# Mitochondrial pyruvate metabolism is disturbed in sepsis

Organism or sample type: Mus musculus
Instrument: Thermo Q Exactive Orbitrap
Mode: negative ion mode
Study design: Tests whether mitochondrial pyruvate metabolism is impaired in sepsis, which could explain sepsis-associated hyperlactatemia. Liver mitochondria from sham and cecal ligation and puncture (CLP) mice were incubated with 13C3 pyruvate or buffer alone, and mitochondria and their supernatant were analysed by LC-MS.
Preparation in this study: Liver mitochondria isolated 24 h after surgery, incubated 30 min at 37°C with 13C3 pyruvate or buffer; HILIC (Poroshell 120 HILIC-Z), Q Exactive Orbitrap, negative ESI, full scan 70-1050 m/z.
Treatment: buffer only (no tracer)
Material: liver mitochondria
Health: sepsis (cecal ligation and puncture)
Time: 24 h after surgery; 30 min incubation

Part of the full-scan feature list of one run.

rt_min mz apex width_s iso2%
30.27 341.279 4.7e5 45 -
30.27 384.253 4.6e5 13 -
30.28 469.284 2.8e6 10 -
30.28 431.312 1.1e6 17 -
30.29 299.200 1.2e6 11 -
30.30 213.074 4.6e5 5 -
30.31 114.092 1.8e6 21 -
30.31 629.518 5.0e5 12 -
30.32 393.293 5.6e5 13 -
30.33 251.201 1.2e7 13 -
30.33 196.170 1.7e6 37 -
30.34 513.310 1.3e6 10 -
30.34 426.369 5.2e5 42 -
30.35 304.227 8.2e5 17 -
30.35 361.185 6.3e5 12 -
30.35 585.305 6.0e5 10 -
30.35 301.165 5.1e5 12 -
30.36 404.304 6.3e5 21 -
30.36 345.193 5.4e5 13 -
30.37 557.337 5.1e5 12 -
30.38 321.209 1.1e6 10 -
30.39 346.248 1.9e6 12 -
30.39 406.270 1.4e6 12 -
30.40 368.327 2.4e6 20 -
30.40 239.201 1.9e6 27 -
30.40 401.301 1.4e6 61 -
30.40 429.352 1.0e6 13 -
30.41 415.316 1.3e7 33 -
30.41 158.119 1.0e7 37 -
30.41 496.411 1.6e6 17 -
30.41 353.315 6.1e5 13 -
30.42 272.222 8.0e5 12 -
30.42 441.369 5.2e5 18 -
30.43 403.272 1.7e6 14 29
30.43 393.293 5.8e5 7 -
30.44 227.212 6.4e6 16 -
30.44 427.317 5.5e6 16 4
30.44 428.348 4.0e6 14 -
30.44 391.273 2.5e6 38 31
30.44 416.300 1.6e6 22 -
30.44 443.300 1.6e6 11 -
30.45 416.320 3.1e6 27 -
30.45 413.337 1.2e6 17 -
30.45 139.076 9.3e5 19 -
30.45 286.238 5.5e5 17 -
30.46 497.415 4.7e5 17 -
30.49 414.377 1.6e6 13 -
30.49 248.201 8.5e5 13 -
30.51 283.238 4.4e6 15 -
30.52 413.373 5.5e6 14 -
30.52 240.233 1.1e6 11 -
30.53 393.292 5.4e5 9 -
30.54 501.354 9.1e5 15 -
30.54 284.241 7.9e5 15 -
30.55 586.646 8.0e5 10 -
30.55 477.310 4.8e5 13 -
30.56 253.364 1.1e7 11 -
30.56 252.358 1.5e6 12 -
30.56 336.373 4.9e5 9 -
30.56 475.167 4.7e5 113 -
30.56 347.257 5.4e5 11 -
30.56 212.070 4.7e5 45 -
30.57 486.391 7.2e5 47 -
30.57 340.284 6.2e5 17 -
30.57 408.311 5.3e5 26 -
30.58 415.353 6.3e5 29 -
30.59 526.459 1.9e6 14 -
30.59 470.367 4.7e5 32 -
30.60 422.326 4.2e6 29 -
30.60 353.279 1.5e6 15 -
30.62 364.320 4.4e5 46 -
30.63 468.380 1.1e6 26 -
30.63 408.358 7.7e5 14 -
30.63 657.492 7.1e5 9 -
30.65 241.217 5.2e6 15 -
30.65 172.098 3.5e6 17 -
30.65 323.257 1.0e6 14 -
30.66 424.342 1.8e6 18 -
30.66 338.268 7.6e5 14 -
30.67 417.332 2.9e6 18 -
30.70 303.223 8.2e5 12 -
30.70 429.396 5.7e5 11 -
30.70 212.069 4.5e5 14 -
30.71 356.298 1.4e6 27 -
30.71 125.097 5.4e5 15 -
30.72 384.172 5.0e5 118 -
30.73 353.268 9.8e5 13 -
30.73 403.316 9.4e5 25 -
30.73 392.315 5.2e5 14 -
30.74 414.267 6.5e5 9 -
30.75 355.294 7.0e6 26 -
30.75 483.380 2.4e6 18 -
30.75 369.274 1.5e6 15 -
30.75 633.492 6.2e5 15 -
30.75 393.293 4.9e5 10 -
30.76 390.267 6.3e5 10 -
30.76 423.358 6.3e5 17 -
30.76 499.338 6.0e5 15 -
30.76 212.070 4.7e5 17 -
30.77 254.248 2.5e6 14 -
30.77 239.059 6.3e5 11 -
30.77 324.253 5.6e5 13 -
30.78 318.242 4.3e6 13 -
30.78 428.393 4.1e6 13 -
30.78 407.300 5.5e5 78 -
30.79 299.269 1.3e6 25 -
30.79 289.216 4.5e5 11 -
30.80 382.294 3.3e6 13 -
30.80 444.343 1.4e6 18 -
30.80 530.370 1.0e6 15 -
30.81 473.282 6.2e6 10 -
30.81 277.224 5.6e5 9 -
30.81 359.218 4.5e5 14 -
30.82 469.364 1.6e6 34 -
30.82 322.273 4.8e5 13 -
30.85 359.289 1.1e6 25 -
30.85 409.342 9.1e5 32 -
30.85 384.321 8.1e5 16 -
30.86 407.326 7.8e5 22 -
30.87 601.338 9.2e5 11 -
30.88 524.299 5.2e6 13 4
30.88 609.492 1.2e6 15 -
30.88 213.074 5.2e5 38 -
30.88 283.274 4.6e5 12 -
30.88 393.292 4.6e5 3 -
30.89 265.216 1.5e6 13 -
30.89 255.223 1.0e6 3 -
30.90 99.009 7.0e5 5 -
30.90 471.380 6.1e5 24 -
30.91 253.209 6.9e5 7 -
30.92 299.258 3.8e6 14 -
30.93 225.197 4.7e5 13 -
30.95 335.219 1.0e6 9 -
30.95 388.295 6.6e5 12 -
30.96 401.337 1.5e6 23 -
30.96 393.292 4.8e5 5 -
30.97 253.224 9.8e5 5 -
30.97 599.508 9.0e5 8 -
30.99 585.492 2.9e6 9 -
30.99 507.442 1.2e6 9 -
30.99 455.348 7.2e5 19 -
30.99 699.578 6.1e5 9 -
30.99 442.364 4.9e5 11 -
31.00 332.269 1.0e6 83 -
31.00 448.317 7.3e5 10 -
31.00 256.235 4.6e5 31 -
31.00 397.306 1.3e6 13 -
31.00 314.269 7.2e5 11 -
31.00 312.253 5.9e5 25 -
31.00 363.219 4.7e5 10 -
31.01 393.293 6.0e5 6 -
31.01 558.420 5.1e5 17 -
31.02 383.173 4.5e6 144 -
31.02 253.223 1.0e6 13 -
31.02 253.211 8.9e5 11 -
31.02 819.592 4.7e5 64 -
31.03 385.170 4.6e5 106 -
31.04 213.074 5.6e5 6 -
31.06 323.152 1.1e6 71 -
31.06 384.177 5.2e5 25 -
31.07 581.458 1.2e6 7 -
31.08 327.214 7.7e5 5 -
31.09 661.515 1.4e6 15 -
31.09 528.474 6.6e5 58 -
31.10 851.568 7.9e5 13 -
31.10 423.219 6.9e5 13 -
31.10 72.944 4.8e5 7 -
31.11 363.207 1.3e7 13 33
31.11 673.523 3.3e6 14 -
31.11 773.592 1.9e6 16 21
31.11 677.454 1.9e6 10 -
31.11 409.234 1.5e6 11 -
31.11 81.810 8.8e5 11 -
31.11 328.224 8.2e5 11 -
31.11 99.009 8.0e5 14 -
31.11 376.320 6.3e5 19 -
31.12 283.242 3.0e6 12 -
31.12 72.833 1.2e6 9 -
31.12 437.235 1.1e6 10 -
31.12 72.832 6.6e5 9 -
31.12 283.237 5.9e5 6 -
31.12 507.296 5.3e5 16 -
31.13 660.510 6.2e6 14 -
31.13 852.571 5.2e5 13 -
31.14 603.354 2.9e6 11 -
31.14 678.458 9.5e5 11 -
31.14 427.157 6.3e5 11 -
31.15 327.242 3.4e6 7 -
31.15 755.629 1.0e6 8 -
31.17 327.221 3.1e6 10 -
31.17 254.248 2.7e6 13 -
31.17 325.273 9.2e5 13 -
31.17 554.385 6.1e5 12 -
31.17 897.486 5.8e5 11 -
31.18 330.242 9.0e5 10 -
31.18 327.247 7.7e5 10 -
31.19 241.217 1.0e7 12 -
31.19 327.223 2.7e6 6 -
31.20 267.243 1.3e6 12 -
31.20 439.317 1.2e6 14 -
